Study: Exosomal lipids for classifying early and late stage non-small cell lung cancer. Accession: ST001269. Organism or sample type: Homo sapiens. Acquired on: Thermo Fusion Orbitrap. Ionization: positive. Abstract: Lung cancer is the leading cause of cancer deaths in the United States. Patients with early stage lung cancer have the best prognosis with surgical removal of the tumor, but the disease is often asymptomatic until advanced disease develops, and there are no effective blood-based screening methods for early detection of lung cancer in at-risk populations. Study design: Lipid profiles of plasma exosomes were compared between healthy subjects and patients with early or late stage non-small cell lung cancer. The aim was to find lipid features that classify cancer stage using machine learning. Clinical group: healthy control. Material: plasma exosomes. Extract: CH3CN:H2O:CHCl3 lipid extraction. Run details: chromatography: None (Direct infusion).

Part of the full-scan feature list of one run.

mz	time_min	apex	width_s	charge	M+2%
846.755	9.08	2.5e6	32	-	-
531.690	9.08	1.2e5	161	-	-
239.091	9.08	1.1e5	38	-	-
333.283	9.08	8.9e4	118	-	-
668.870	9.08	8.7e4	59	-	-
801.685	9.08	7.5e4	32	-	-
389.257	9.08	7.4e4	75	-	-
900.713	9.08	7.0e4	43	-	-
463.150	9.08	6.8e4	38	-	-
590.392	9.17	2.0e5	91	-	-
907.851	9.17	2.0e5	59	-	-
953.836	9.17	1.1e5	161	-	-
561.710	9.17	1.1e5	70	-	-
564.499	9.17	1.0e5	135	-	-
795.609	9.17	9.5e4	194	-	-
836.612	9.17	9.3e4	118	-	-
300.290	9.17	8.4e4	54	-	-
229.272	9.17	6.2e4	22	-	-
930.848	9.26	4.2e5	65	-	-
898.734	9.26	1.0e5	167	-	-
639.575	9.26	7.3e4	140	-	-
896.770	9.35	2.1e6	22	-	-
903.741	9.35	6.1e5	167	-	-
678.453	9.35	8.7e4	70	-	-
881.836	9.35	8.6e4	38	-	-
853.726	9.44	6.7e5	172	-	-
352.321	9.44	7.7e4	97	-	-
525.375	9.44	7.1e4	38	-	-
1214.120	9.53	1.2e5	43	-	-
869.700	9.53	7.4e4	54	-	-
652.500	9.62	8.3e4	70	-	-
557.870	9.70	8.3e4	54	-	-
217.159	9.79	8.8e4	43	-	-
511.328	9.79	7.3e4	38	-	-
199.169	9.79	6.1e4	32	-	-
907.851	9.88	1.7e5	32	-	-
665.606	9.88	8.2e4	38	-	-
736.857	9.88	6.9e4	48	-	-
205.159	9.97	9.5e4	32	-	-
1524.374	9.97	7.3e4	48	-	-
901.805	10.15	3.8e6	54	-	-
846.755	10.15	2.8e6	27	-	-
810.601	10.15	2.3e6	38	-	-
764.574	10.15	3.0e5	22	-	-
729.591	10.15	8.7e4	70	-	-
854.584	10.15	7.9e4	38	-	-
934.878	10.15	7.8e4	43	-	-
923.802	10.15	7.2e4	22	-	-
